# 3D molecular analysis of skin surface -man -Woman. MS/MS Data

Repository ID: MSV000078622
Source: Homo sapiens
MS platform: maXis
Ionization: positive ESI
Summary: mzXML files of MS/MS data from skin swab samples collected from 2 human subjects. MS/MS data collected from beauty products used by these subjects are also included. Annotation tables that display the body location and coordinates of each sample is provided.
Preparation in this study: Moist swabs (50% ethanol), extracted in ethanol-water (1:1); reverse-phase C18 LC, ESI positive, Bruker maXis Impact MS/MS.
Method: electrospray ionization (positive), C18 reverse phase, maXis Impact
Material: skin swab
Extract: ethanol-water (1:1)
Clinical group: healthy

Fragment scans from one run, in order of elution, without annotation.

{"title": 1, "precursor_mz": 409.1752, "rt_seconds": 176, "peaks": [[102.061,56],[125.050,69],[137.060,53],[139.040,61],[148.056,74],[153.106,89],[173.015,61],[185.053,79],[187.054,53],[190.945,77],[196.028,65],[210.085,69],[221.084,79],[239.095,53],[247.123,100],[248.740,95],[269.134,77],[278.165,53],[279.198,84],[281.121,58],[283.086,85],[291.041,81],[310.089,52],[325.656,71],[345.140,66],[360.240,71],[365.130,68],[371.102,66],[391.115,71],[391.190,66],[398.192,84],[404.248,53],[407.192,73],[407.243,73],[407.315,61]]}

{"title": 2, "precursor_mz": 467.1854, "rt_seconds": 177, "peaks": [[120.080,19],[136.076,19],[137.060,26],[141.092,15],[176.123,20],[186.127,26],[190.055,22],[210.064,23],[221.836,30],[251.120,20],[253.138,21],[263.086,17],[265.036,16],[268.123,21],[275.077,19],[282.143,18],[283.158,23],[285.190,16],[286.145,26],[293.123,27],[303.088,20],[309.077,22],[318.033,19],[351.156,26],[359.228,19],[376.188,20],[403.080,24],[434.109,20],[434.196,26],[438.365,25],[440.201,21],[453.254,21],[457.025,17],[465.179,27],[465.268,24],[467.192,100]]}

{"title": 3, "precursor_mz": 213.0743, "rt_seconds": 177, "peaks": [[80.968,42],[108.927,32],[137.102,26],[151.079,25],[151.809,28],[153.106,28],[169.121,28],[180.116,31],[188.945,16],[193.085,16],[193.124,33],[195.057,35],[195.132,33],[197.080,25],[205.095,33],[206.134,47],[211.093,100],[211.142,28]]}

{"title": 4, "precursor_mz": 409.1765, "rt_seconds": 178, "peaks": [[120.075,73],[164.925,72],[167.072,58],[183.100,73],[186.103,46],[195.077,63],[196.056,75],[209.091,100],[211.059,51],[227.129,51],[234.181,96],[245.140,60],[276.144,70],[278.159,52],[285.166,78],[286.058,64],[295.168,66],[299.192,54],[317.086,66],[331.084,60],[339.224,54],[344.989,55],[347.318,46],[348.019,45],[357.203,81],[362.226,85],[367.240,45],[371.106,51],[373.068,87],[381.006,66],[389.169,72],[390.391,61],[391.199,69],[397.200,97],[407.074,46],[407.183,73]]}

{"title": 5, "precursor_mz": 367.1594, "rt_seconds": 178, "peaks": [[115.018,8],[143.850,7],[147.045,10],[150.068,10],[167.105,11],[169.825,9],[208.263,7],[209.086,11],[209.114,8],[221.119,8],[235.102,6],[236.117,8],[240.948,7],[249.302,3],[258.083,13],[267.143,9],[285.082,8],[286.054,12],[287.085,9],[293.099,8],[299.134,6],[301.054,10],[309.133,11],[320.105,8],[328.106,7],[347.173,7],[351.179,7],[353.847,3],[357.108,9],[364.719,11],[364.894,5],[365.137,100],[365.236,9]]}

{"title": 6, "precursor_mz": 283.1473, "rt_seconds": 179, "peaks": [[82.919,10],[96.091,10],[99.046,13],[110.981,10],[111.117,11],[111.989,10],[112.905,10],[131.016,13],[143.085,11],[145.101,10],[152.078,8],[153.129,14],[160.054,8],[167.108,10],[167.126,11],[178.158,10],[181.052,11],[181.156,11],[181.926,10],[203.144,11],[227.085,12],[236.045,11],[242.080,10],[243.125,13],[247.135,9],[248.078,12],[251.090,14],[257.254,15],[259.069,9],[262.060,10],[265.102,11],[265.147,18],[266.886,13],[267.165,9],[281.135,48],[283.151,100]]}

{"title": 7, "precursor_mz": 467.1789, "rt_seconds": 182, "peaks": [[119.070,100],[130.045,52],[153.131,87],[184.066,57],[193.083,41],[207.101,61],[209.088,52],[211.064,51],[218.067,59],[226.050,56],[230.042,61],[265.133,34],[269.027,85],[277.180,54],[279.189,89],[283.140,44],[283.163,74],[284.149,56],[294.279,34],[295.236,64],[300.992,64],[307.135,67],[341.423,33],[360.123,98],[364.355,57],[381.826,48],[385.131,59],[393.216,36],[406.797,67],[407.179,51],[407.275,61],[419.427,67],[421.271,72],[438.174,38],[465.132,48]]}

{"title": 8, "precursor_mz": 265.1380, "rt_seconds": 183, "peaks": [[76.943,24],[99.091,38],[109.102,36],[115.054,25],[128.064,33],[129.071,32],[131.084,22],[138.853,33],[141.073,29],[143.044,28],[153.089,32],[158.071,31],[159.036,26],[160.047,25],[171.099,29],[172.056,23],[181.127,27],[188.082,31],[189.019,32],[193.083,23],[195.021,27],[195.054,31],[203.048,30],[205.084,24],[209.079,22],[219.141,27],[221.084,31],[223.041,33],[229.128,29],[234.242,25],[249.115,81],[250.120,32],[251.081,28],[257.118,28],[263.150,48],[265.141,100]]}

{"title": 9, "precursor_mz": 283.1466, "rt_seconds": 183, "peaks": [[77.991,41],[87.905,50],[98.048,55],[121.030,66],[141.085,72],[143.996,56],[145.061,66],[153.836,69],[163.113,91],[163.897,84],[165.089,56],[169.919,59],[181.049,55],[189.058,56],[197.013,67],[203.008,73],[210.117,62],[217.203,34],[219.067,100],[223.098,44],[225.118,80],[236.895,28],[247.135,95],[249.227,44],[251.087,70],[251.270,41],[251.801,30],[253.078,55],[260.150,61],[263.124,55],[265.120,69],[265.143,64],[267.084,64],[281.047,52],[281.097,66],[281.142,61]]}

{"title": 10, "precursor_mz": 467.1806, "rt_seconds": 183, "peaks": [[107.086,75],[120.075,92],[158.881,100],[165.020,68],[183.069,66],[190.997,70],[199.100,98],[202.020,57],[203.051,92],[204.053,62],[209.114,68],[223.098,89],[254.769,81],[267.156,77],[282.130,83],[283.143,38],[289.102,57],[292.983,47],[295.130,77],[306.159,89],[315.005,79],[337.046,94],[361.144,74],[366.119,75],[369.345,66],[376.146,74],[381.449,60],[392.115,51],[407.094,57],[407.247,77],[415.044,64],[418.111,57],[420.124,70],[433.848,74],[447.144,47],[448.664,55]]}

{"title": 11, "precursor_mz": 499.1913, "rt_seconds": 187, "peaks": [[91.057,43],[119.046,54],[127.933,25],[140.959,33],[154.073,32],[174.140,39],[181.052,34],[237.110,38],[256.079,25],[260.997,26],[265.094,33],[267.162,29],[271.092,100],[272.094,27],[273.116,33],[281.084,30],[303.081,28],[312.048,33],[313.139,28],[315.075,24],[315.121,30],[317.099,33],[337.111,24],[343.094,30],[350.157,24],[361.128,33],[411.119,28],[413.249,33],[415.141,28],[458.954,28],[462.106,24],[479.295,37],[493.433,28],[497.176,31],[497.238,25],[499.188,93]]}

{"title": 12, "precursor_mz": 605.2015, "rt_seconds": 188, "peaks": [[107.018,53],[156.113,70],[198.998,58],[237.083,47],[248.071,62],[267.155,42],[279.121,64],[284.185,62],[293.146,67],[305.142,47],[306.134,56],[307.169,70],[308.070,62],[309.952,74],[329.123,80],[337.225,41],[338.161,42],[345.128,76],[351.182,53],[355.188,64],[359.167,50],[362.013,61],[365.148,61],[415.307,56],[427.111,80],[434.187,79],[445.162,62],[456.199,50],[456.326,45],[492.558,58],[542.110,47],[564.970,47],[586.006,64],[602.722,67],[603.201,76],[603.533,100]]}

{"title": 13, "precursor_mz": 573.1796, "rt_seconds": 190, "peaks": [[127.079,34],[181.049,100],[182.054,23],[197.004,27],[197.214,33],[209.030,26],[211.092,27],[235.092,30],[241.071,24],[241.189,28],[242.086,28],[284.118,23],[298.170,30],[319.126,25],[326.176,23],[327.011,26],[327.205,26],[337.137,24],[338.168,26],[343.105,30],[344.103,40],[345.125,26],[353.225,25],[365.125,26],[395.108,26],[402.157,29],[414.192,23],[433.105,33],[436.155,23],[447.235,30],[451.171,32],[454.487,28],[522.398,26],[553.170,29],[553.202,26],[561.045,28]]}

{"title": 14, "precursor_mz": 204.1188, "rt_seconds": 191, "peaks": [[100.994,29],[116.051,18],[132.100,17],[141.089,20],[147.042,12],[158.118,100],[159.119,22],[171.075,28],[186.108,24],[187.070,23],[187.114,26],[204.118,20]]}

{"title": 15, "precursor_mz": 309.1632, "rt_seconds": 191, "peaks": [[111.075,40],[120.984,16],[127.079,42],[133.111,32],[152.066,48],[189.131,32],[195.092,32],[199.150,46],[215.096,39],[237.083,18],[245.096,42],[247.100,37],[249.110,41],[266.083,54],[271.014,22],[289.142,40],[291.190,28],[301.129,21],[307.061,44],[307.117,34],[307.149,100],[309.163,41]]}

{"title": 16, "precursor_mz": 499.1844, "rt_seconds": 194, "peaks": [[102.094,52],[108.844,33],[144.053,37],[153.021,51],[153.057,50],[169.059,44],[181.058,100],[182.057,54],[183.061,47],[185.088,60],[191.077,34],[223.996,38],[255.019,45],[265.143,52],[267.148,36],[287.102,43],[297.055,36],[297.179,35],[299.151,50],[303.130,40],[313.033,43],[316.087,62],[320.098,51],[330.320,45],[337.108,34],[343.104,41],[344.110,37],[347.106,36],[348.119,39],[369.103,37],[371.110,46],[419.214,61],[453.220,41],[460.196,40],[470.060,38],[497.230,50]]}

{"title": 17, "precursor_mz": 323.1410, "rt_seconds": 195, "peaks": [[135.054,50],[155.048,100],[165.076,58],[181.057,80],[189.986,39],[209.114,55],[226.137,59],[245.149,41],[252.069,44],[261.088,50],[261.181,62],[266.155,39],[272.081,77],[277.081,65],[278.032,61],[282.173,52],[285.274,61],[290.095,99],[303.002,45],[303.112,49],[303.286,65],[305.212,44],[307.135,52],[321.113,67],[321.185,73]]}

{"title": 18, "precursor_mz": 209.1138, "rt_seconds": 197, "peaks": [[83.118,21],[99.048,18],[107.084,17],[123.157,9],[123.896,6],[127.109,21],[133.109,23],[133.173,14],[145.096,15],[149.091,18],[165.993,19],[166.054,10],[167.108,24],[175.118,20],[193.114,20],[193.131,23],[194.970,20],[202.127,23],[207.101,18],[207.138,18],[209.115,100]]}

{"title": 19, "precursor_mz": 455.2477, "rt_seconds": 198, "peaks": [[107.049,44],[137.059,51],[153.049,41],[156.021,55],[162.055,24],[167.090,39],[181.044,43],[182.044,29],[186.116,71],[188.052,55],[199.049,43],[212.083,49],[253.103,27],[253.141,46],[261.116,60],[266.070,55],[267.084,39],[267.156,76],[279.088,52],[294.149,67],[297.113,71],[311.149,40],[325.099,92],[333.700,26],[357.134,39],[377.134,61],[398.112,61],[399.158,21],[402.032,6],[405.193,39],[413.136,12],[435.258,51],[437.162,73],[446.251,22],[453.243,100],[453.334,20]]}

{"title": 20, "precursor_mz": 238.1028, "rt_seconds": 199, "peaks": [[96.030,16],[99.044,59],[107.088,65],[120.082,100],[121.080,49],[123.042,56],[127.147,47],[133.090,49],[163.120,67],[165.092,52],[166.088,43],[167.036,20],[178.094,35],[181.081,36],[186.075,64],[187.108,36],[192.102,52],[195.098,56],[201.143,51],[202.093,41],[209.981,44],[219.111,50],[220.108,36],[221.113,57],[223.128,52],[229.040,38]]}

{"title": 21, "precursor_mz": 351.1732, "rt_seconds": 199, "peaks": [[154.073,73],[159.099,48],[166.080,34],[187.116,53],[209.110,58],[267.139,28],[295.116,63],[310.084,84],[313.868,12],[319.080,55],[320.807,58],[327.050,61],[331.272,56],[333.136,33],[334.212,39],[335.191,95],[345.872,12],[349.163,100],[349.189,42]]}

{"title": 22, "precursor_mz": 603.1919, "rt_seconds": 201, "peaks": [[163.060,53],[197.083,62],[199.049,64],[199.071,69],[211.093,61],[225.073,55],[249.035,64],[250.113,61],[276.051,64],[291.122,64],[303.990,100],[305.070,53],[305.139,59],[306.100,64],[308.095,53],[322.142,83],[334.045,61],[337.152,62],[342.210,75],[343.209,80],[362.885,84],[363.170,67],[377.107,92],[377.154,53],[379.128,59],[381.188,64],[383.196,66],[387.141,72],[409.104,53],[424.319,58],[431.074,59],[524.234,73],[532.142,75],[559.110,69],[566.111,56],[601.198,66]]}

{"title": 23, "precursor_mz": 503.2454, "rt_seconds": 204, "peaks": [[109.106,17],[121.116,18],[133.102,25],[135.119,20],[137.103,24],[145.037,20],[149.128,17],[151.110,22],[172.955,19],[181.052,26],[193.160,33],[199.153,27],[209.152,24],[211.170,100],[213.189,26],[239.150,17],[263.144,29],[264.145,17],[277.103,19],[295.154,17],[341.147,17],[347.192,18],[359.108,19],[371.205,31],[373.223,96],[374.226,29],[388.074,18],[418.078,20],[425.177,18],[437.520,19],[447.206,20],[452.699,20],[453.110,22],[467.108,18],[486.284,17],[499.652,21]]}

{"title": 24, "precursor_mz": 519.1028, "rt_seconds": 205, "peaks": [[98.891,87],[105.069,98],[139.113,95],[159.099,73],[167.108,85],[167.832,98],[190.115,76],[200.146,84],[209.154,65],[211.092,60],[223.148,84],[248.916,60],[249.108,98],[256.171,67],[265.003,100],[265.123,76],[267.152,65],[268.149,91],[273.103,64],[275.100,91],[284.078,78],[309.158,75],[311.195,87],[338.118,76],[341.066,75],[368.205,67],[393.070,89],[439.170,75],[445.214,64],[474.238,58],[478.817,85],[487.237,71],[501.090,82],[517.135,60],[517.176,60],[517.221,62]]}

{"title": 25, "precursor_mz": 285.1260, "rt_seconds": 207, "peaks": [[89.919,4],[94.042,11],[109.060,15],[123.086,11],[127.080,14],[127.109,14],[128.114,19],[143.002,15],[162.138,17],[167.813,4],[172.103,13],[187.182,12],[207.141,9],[210.073,15],[221.972,16],[225.079,13],[231.109,17],[241.065,14],[247.135,20],[251.081,5],[264.084,15],[265.139,14],[266.145,13],[266.827,8],[267.128,14],[283.106,11],[283.155,27],[285.129,100]]}

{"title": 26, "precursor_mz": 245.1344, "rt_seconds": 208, "peaks": [[93.077,48],[105.070,54],[107.051,49],[125.088,62],[135.079,41],[141.071,52],[143.106,44],[151.076,33],[167.100,58],[171.104,92],[172.110,47],[189.116,40],[205.069,58],[207.081,34],[209.125,67],[214.085,51],[216.087,48],[225.103,53],[227.128,100],[229.098,39],[229.143,45],[229.194,8],[243.128,48],[243.150,62]]}

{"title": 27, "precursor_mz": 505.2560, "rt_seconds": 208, "peaks": [[109.064,35],[119.092,31],[120.086,26],[121.100,24],[135.116,54],[151.037,31],[151.106,24],[173.135,25],[174.971,29],[175.147,35],[192.143,29],[193.155,25],[193.174,28],[210.971,40],[211.172,68],[211.223,24],[212.168,25],[246.135,28],[253.081,25],[265.148,27],[267.153,100],[268.143,35],[298.109,25],[299.123,26],[305.129,25],[314.112,28],[361.132,24],[362.173,25],[373.228,28],[383.138,36],[423.168,36],[442.283,26],[448.011,29],[491.305,24],[502.191,28],[503.146,26]]}

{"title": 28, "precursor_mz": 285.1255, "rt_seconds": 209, "peaks": [[95.087,56],[112.992,70],[125.137,100],[127.041,83],[135.125,67],[138.045,57],[139.983,94],[143.094,83],[147.117,80],[166.050,69],[176.869,61],[183.095,80],[185.118,85],[196.086,56],[206.122,61],[209.111,74],[223.142,74],[229.212,85],[233.113,69],[240.201,63],[249.255,69],[251.087,76],[257.109,67],[258.256,39],[266.018,69],[267.986,63],[268.312,63],[270.170,56],[272.971,33],[283.100,81],[283.136,96]]}

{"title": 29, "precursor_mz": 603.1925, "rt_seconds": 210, "peaks": [[151.113,60],[177.118,60],[190.967,60],[194.087,73],[203.031,71],[226.988,70],[227.054,89],[227.162,71],[248.084,63],[262.011,64],[268.171,77],[271.182,60],[272.108,69],[291.149,74],[295.136,93],[307.124,60],[319.116,62],[363.188,60],[382.195,69],[395.124,100],[436.105,78],[436.167,71],[447.109,63],[456.178,63],[457.015,60],[484.206,67],[494.172,63],[495.704,69],[498.335,60],[506.723,60],[508.607,86],[510.237,70],[514.653,66],[552.147,77],[559.180,59],[601.613,63]]}

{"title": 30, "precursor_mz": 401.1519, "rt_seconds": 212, "peaks": [[123.922,37],[135.086,32],[151.081,30],[167.070,56],[174.075,34],[186.176,42],[205.063,32],[205.135,39],[207.072,32],[213.058,30],[217.009,34],[217.088,46],[221.048,39],[233.091,33],[241.034,35],[248.081,35],[272.146,51],[281.134,37],[293.095,45],[305.195,32],[310.086,32],[310.111,33],[330.121,31],[331.111,42],[332.116,42],[339.124,31],[351.130,37],[352.123,42],[357.107,36],[359.677,35],[381.196,32],[382.939,37],[383.144,100],[384.149,63],[391.713,36],[399.195,35]]}

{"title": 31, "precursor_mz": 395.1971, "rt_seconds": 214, "peaks": [[122.925,48],[123.040,42],[123.117,39],[142.890,34],[147.074,44],[161.129,45],[167.067,83],[188.098,47],[211.099,47],[211.162,37],[212.103,33],[223.098,39],[236.110,33],[247.092,38],[249.073,40],[253.107,45],[274.137,41],[279.122,42],[281.144,33],[283.150,41],[304.167,46],[309.074,39],[309.725,41],[314.126,48],[330.664,46],[331.134,44],[334.661,36],[340.159,43],[347.101,35],[356.093,51],[360.093,34],[367.198,36],[369.149,34],[377.081,34],[384.713,47],[393.188,100]]}

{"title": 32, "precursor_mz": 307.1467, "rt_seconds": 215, "peaks": [[99.048,8],[104.984,6],[118.073,10],[119.022,8],[127.862,5],[140.063,9],[157.107,6],[163.118,6],[197.122,7],[201.147,8],[202.952,6],[203.101,5],[209.056,7],[210.769,7],[215.108,8],[231.054,6],[235.102,8],[243.100,7],[246.985,6],[261.799,6],[263.115,6],[273.050,8],[273.185,7],[289.153,6],[289.187,6],[290.152,4],[291.157,6],[305.134,8],[305.216,5],[307.151,100]]}

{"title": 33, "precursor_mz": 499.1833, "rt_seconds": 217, "peaks": [[97.069,54],[124.051,39],[145.041,44],[171.104,54],[187.114,61],[188.076,67],[191.000,39],[193.124,46],[209.039,41],[215.032,44],[233.049,40],[238.123,46],[243.050,52],[250.151,44],[259.928,44],[267.169,42],[279.119,41],[280.171,66],[285.113,46],[285.177,49],[307.159,52],[308.156,54],[335.120,52],[341.144,48],[351.112,52],[360.176,47],[365.088,49],[369.222,41],[384.374,40],[432.150,46],[451.709,46],[461.174,41],[481.190,46],[481.268,52],[496.255,41],[497.158,100]]}

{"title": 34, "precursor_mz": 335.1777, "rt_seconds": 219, "peaks": [[111.012,61],[129.073,67],[131.046,50],[133.939,38],[149.057,55],[163.072,77],[163.844,76],[166.083,71],[167.940,83],[183.071,82],[185.102,67],[189.978,58],[195.057,55],[203.071,73],[208.133,20],[211.122,45],[215.146,45],[219.035,59],[220.052,12],[249.129,100],[258.086,64],[274.694,45],[287.119,67],[289.065,15],[289.140,58],[298.167,44],[304.052,100],[304.990,73],[317.064,55],[317.171,56],[319.159,76],[319.874,27],[333.135,33],[333.166,44]]}

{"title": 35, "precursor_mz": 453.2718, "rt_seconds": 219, "peaks": [[113.030,19],[119.048,27],[121.105,22],[142.125,23],[180.118,28],[189.063,23],[195.032,18],[211.087,14],[223.080,21],[223.101,24],[229.074,23],[233.177,15],[237.120,18],[251.081,19],[261.036,24],[265.179,26],[281.124,17],[291.157,14],[296.023,28],[297.099,19],[315.150,34],[315.744,22],[321.203,20],[323.172,33],[347.070,21],[352.209,38],[358.136,21],[383.224,35],[435.213,17],[437.279,18],[447.409,14],[451.184,37],[451.232,72],[451.263,88],[453.271,100],[453.276,68]]}

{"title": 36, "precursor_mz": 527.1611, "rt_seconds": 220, "peaks": [[128.960,27],[140.047,19],[142.025,25],[153.059,77],[160.054,20],[170.059,30],[176.980,32],[179.062,20],[181.050,100],[182.053,44],[185.080,36],[186.081,24],[199.059,24],[199.097,26],[219.064,21],[225.073,26],[242.028,26],[263.871,26],[267.094,26],[269.043,26],[279.192,19],[289.109,22],[324.981,22],[325.092,28],[328.088,22],[343.108,55],[359.281,20],[390.124,25],[391.816,20],[392.139,24],[402.258,28],[417.143,20],[439.103,28],[483.112,22],[487.549,22],[525.278,27]]}

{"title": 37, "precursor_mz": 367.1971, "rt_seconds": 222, "peaks": [[123.002,20],[138.089,21],[146.072,18],[167.074,18],[175.087,19],[177.089,8],[203.014,15],[209.117,20],[224.103,19],[236.128,21],[244.107,11],[251.122,19],[253.988,11],[259.027,20],[263.092,19],[277.120,10],[284.042,18],[284.065,18],[289.041,13],[291.174,14],[307.184,15],[309.167,24],[310.156,12],[321.178,17],[322.124,15],[331.095,10],[331.221,17],[332.189,19],[333.079,18],[347.173,9],[349.192,44],[351.198,20],[357.127,27],[363.234,13],[365.133,87],[365.193,100]]}

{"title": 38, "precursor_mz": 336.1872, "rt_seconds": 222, "peaks": [[171.140,39],[175.182,30],[181.046,35],[199.043,44],[225.140,63],[236.064,30],[237.111,27],[238.784,37],[242.117,35],[249.041,33],[249.720,26],[250.158,27],[253.157,54],[259.107,48],[267.999,35],[270.046,46],[275.143,41],[281.184,42],[285.176,30],[290.814,58],[292.040,36],[299.106,38],[299.154,27],[301.151,42],[314.048,30],[314.158,40],[317.220,32],[318.178,31],[319.130,34],[320.233,26],[322.842,39],[327.652,47],[334.162,42],[334.206,48],[336.188,100]]}

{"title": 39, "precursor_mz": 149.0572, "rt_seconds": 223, "peaks": [[105.035,39],[106.038,10],[121.085,12],[123.960,13],[124.968,12],[130.014,16],[132.002,12],[145.094,17],[149.061,100]]}

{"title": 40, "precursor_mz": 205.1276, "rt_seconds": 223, "peaks": [[141.057,54],[146.047,82],[163.077,34],[166.977,100],[178.118,74],[185.026,59],[188.109,53]]}
